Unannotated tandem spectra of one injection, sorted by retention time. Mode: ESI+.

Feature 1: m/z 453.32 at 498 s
|ProductMz|I|
|-----|-----|
|435.391|1000|
|421.282|579|
|393.164|208|
|322.311|178|
|422.263|154|
|379.248|147|
|409.339|126|
|436.373|96|
|391.197|73|
|209.180|63|
|423.489|62|
|380.254|60|
|340.411|53|
|349.333|52|
|394.346|48|
|418.433|48|
|417.343|45|
|425.365|43|
|309.084|37|
|408.363|34|
|365.388|32|
|335.200|32|
|351.331|31|
|228.194|29|
|339.404|27|
|377.285|27|
|381.183|26|
|363.397|24|
|395.265|23|
|403.309|23|
|407.304|23|
|319.142|22|
|336.255|21|
|410.402|21|
|311.158|20|

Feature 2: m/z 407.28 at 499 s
|ProductMz|I|
|-----|-----|
|375.181|1000|
|389.299|828|
|363.312|322|
|347.356|311|
|333.163|217|
|345.168|142|
|361.433|103|
|379.328|92|
|305.264|88|
|371.145|84|
|376.315|76|
|331.188|73|
|357.121|73|
|279.117|65|
|377.283|65|
|343.216|61|
|335.252|58|
|390.378|58|
|319.262|57|
|291.194|49|
|349.274|41|
|277.235|40|
|249.258|39|
|301.288|36|
|325.125|36|
|307.285|35|
|321.284|34|
|303.189|34|
|351.317|33|
|259.180|33|
|295.309|29|
|220.216|29|
|275.267|28|
|318.231|28|
|237.259|27|
|360.207|25|

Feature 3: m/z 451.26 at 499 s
|ProductMz|I|
|-----|-----|
|419.209|1000|
|433.292|651|
|407.360|275|
|391.308|262|
|377.257|130|
|389.375|117|
|415.266|78|
|434.331|75|
|375.339|70|
|363.236|60|
|421.362|57|
|420.213|55|
|349.323|55|
|405.264|50|
|401.356|48|
|387.306|48|
|323.285|47|
|423.416|46|
|319.221|42|
|392.308|40|
|347.325|30|
|361.267|28|
|305.264|28|
|413.350|27|
|408.397|27|
|406.367|25|
|289.073|23|
|345.258|23|
|293.312|23|
|435.361|21|
|335.144|21|
|373.306|20|

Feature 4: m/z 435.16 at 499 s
|ProductMz|I|
|-----|-----|
|403.230|1000|
|417.296|743|
|391.297|292|
|375.250|234|
|402.365|175|
|361.308|149|
|416.435|141|
|373.282|130|
|399.284|99|
|347.296|87|
|359.283|86|
|385.165|84|
|389.138|81|
|307.216|71|
|407.266|70|
|418.320|62|
|371.216|52|
|374.393|49|
|405.319|49|
|377.207|48|
|333.175|43|
|390.277|41|
|404.239|40|
|329.155|37|
|305.207|37|
|303.282|35|
|322.287|35|
|321.244|33|
|331.244|32|
|289.236|32|
|261.190|31|
|291.249|31|
|293.315|30|
|275.178|29|
|314.995|28|
|363.252|28|

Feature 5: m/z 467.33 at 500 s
|ProductMz|I|
|-----|-----|
|435.250|1000|
|449.291|704|
|407.328|321|
|423.296|299|
|393.236|175|
|405.232|147|
|391.287|91|
|379.122|77|
|431.370|76|
|325.182|68|
|437.326|66|
|363.349|65|
|417.288|62|
|421.218|61|
|450.360|57|
|321.297|56|
|439.425|50|
|339.167|44|
|367.289|42|
|337.260|42|
|323.114|41|
|365.280|37|
|351.240|36|
|406.693|36|
|436.241|36|
|377.226|35|
|349.198|31|
|403.318|31|
|242.305|31|
|307.323|30|
|335.324|29|
|408.192|28|
|375.182|27|
|409.299|27|
|353.317|26|
|429.186|24|

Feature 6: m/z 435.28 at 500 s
|ProductMz|I|
|-----|-----|
|403.225|1000|
|417.312|617|
|375.258|305|
|404.310|284|
|391.303|227|
|418.356|188|
|376.314|157|
|361.272|152|
|373.199|101|
|377.298|89|
|392.476|85|
|407.167|79|
|322.386|77|
|399.248|70|
|347.410|69|
|389.326|62|
|385.355|57|
|359.293|55|
|307.330|54|
|371.162|51|
|291.154|49|
|331.318|46|
|275.162|45|
|329.258|43|
|349.213|42|
|333.313|38|
|321.390|33|
|334.271|30|
|305.376|29|
|358.241|28|
|280.738|28|
|426.795|27|
|265.204|26|
|353.249|24|
|299.363|24|
|362.267|23|

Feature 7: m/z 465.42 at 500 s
|ProductMz|I|
|-----|-----|
|433.231|1000|
|447.280|628|
|405.378|306|
|421.296|285|
|391.276|219|
|403.323|152|
|389.270|99|
|377.269|77|
|361.293|68|
|419.274|66|
|435.345|61|
|335.230|58|
|363.156|58|
|448.300|55|
|437.352|51|
|415.235|48|
|434.236|46|
|429.178|44|
|337.289|43|
|406.275|43|
|333.318|42|
|319.346|41|
|422.294|41|
|401.330|38|
|321.322|36|
|359.274|35|
|305.095|33|
|347.367|32|
|387.393|30|
|373.234|29|
|393.426|28|
|291.221|25|
|345.288|24|
|375.272|24|
|351.111|23|
|379.224|22|

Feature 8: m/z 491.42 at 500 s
|ProductMz|I|
|-----|-----|
|459.250|1000|
|473.278|664|
|447.411|355|
|417.239|266|
|431.240|243|
|429.259|147|
|403.311|109|
|474.387|101|
|455.354|86|
|415.282|84|
|460.362|74|
|461.481|69|
|387.318|59|
|427.284|59|
|441.397|57|
|363.329|56|
|445.276|55|
|389.313|49|
|463.434|44|
|413.387|44|
|375.112|43|
|432.415|41|
|418.347|39|
|385.323|37|
|361.318|37|
|359.296|36|
|433.269|35|
|401.371|34|
|446.326|33|
|448.354|32|
|377.232|29|
|435.247|28|
|373.247|27|
|331.265|26|
|319.373|25|
|347.035|23|

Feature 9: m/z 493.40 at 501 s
|ProductMz|I|
|-----|-----|
|461.306|1000|
|475.284|646|
|449.318|305|
|433.323|226|
|419.253|209|
|431.299|123|
|462.249|93|
|417.326|89|
|476.303|86|
|405.326|70|
|389.254|69|
|463.256|66|
|457.299|63|
|434.353|60|
|447.417|51|
|375.295|50|
|347.336|50|
|391.326|49|
|361.279|43|
|335.092|43|
|403.366|41|
|333.304|40|
|443.368|39|
|455.381|37|
|365.283|36|
|432.660|31|
|429.391|31|
|379.275|31|
|465.345|31|
|345.348|30|
|435.420|30|
|373.375|29|
|349.332|25|
|407.197|24|
|351.432|22|
|420.310|22|

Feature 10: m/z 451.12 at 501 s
|ProductMz|I|
|-----|-----|
|419.279|1000|
|433.362|903|
|418.374|524|
|432.324|507|
|391.376|305|
|377.371|294|
|407.396|273|
|363.186|273|
|389.335|198|
|390.673|191|
|415.276|132|
|406.671|112|
|422.952|99|
|319.318|92|
|347.399|84|
|392.394|82|
|420.481|79|
|401.400|73|
|421.273|71|
|405.266|70|
|337.250|68|
|362.225|68|
|376.401|67|
|375.223|66|
|404.360|65|
|388.447|63|
|305.238|63|
|393.308|59|
|323.304|58|
|387.344|57|
|318.317|57|
|386.263|56|
|333.371|56|
|364.391|53|
|414.466|52|
|335.189|51|

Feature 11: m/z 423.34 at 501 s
|ProductMz|I|
|-----|-----|
|391.259|1000|
|405.252|580|
|363.183|376|
|379.258|282|
|349.096|197|
|406.384|133|
|361.379|121|
|392.242|102|
|335.330|96|
|319.204|82|
|393.469|81|
|347.189|72|
|377.294|65|
|295.287|60|
|365.296|57|
|293.218|53|
|387.252|52|
|359.348|50|
|350.247|49|
|364.410|47|
|291.266|43|
|307.249|43|
|373.289|40|
|395.364|38|
|255.153|34|
|279.201|31|
|303.176|31|
|321.278|30|
|309.298|29|
|342.917|28|
|317.196|26|
|333.198|25|
|380.089|24|
|249.181|24|
|305.220|21|
|343.971|20|

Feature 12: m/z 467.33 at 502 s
|ProductMz|I|
|-----|-----|
|435.226|1000|
|449.287|700|
|407.353|312|
|423.315|249|
|393.328|226|
|405.313|143|
|379.359|94|
|335.112|85|
|406.678|75|
|437.417|73|
|431.344|73|
|323.095|55|
|391.332|54|
|421.365|53|
|450.407|51|
|353.307|50|
|439.188|48|
|403.392|44|
|325.319|41|
|337.203|40|
|365.311|39|
|409.196|38|
|307.282|37|
|321.317|36|
|339.334|36|
|363.281|35|
|395.362|34|
|436.206|34|
|351.088|32|
|279.174|30|
|367.225|28|
|377.345|28|
|319.257|28|
|277.274|27|
|281.288|27|
|293.133|26|

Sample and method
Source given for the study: uncultured eukaryote
MS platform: LTQ XL
Preparation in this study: Seawater dissolved organic matter extracted on PPL resin, eluted with methanol; LTQ XL mass spectrometry.
Setting: pier seawater
Material: marine dissolved organic matter from seawater
Method: LTQ XL
Extract: PPL resin solid-phase extraction, methanol eluate
Title: SIO Pierwater Marine DOM extract by PPL Resin
Accession: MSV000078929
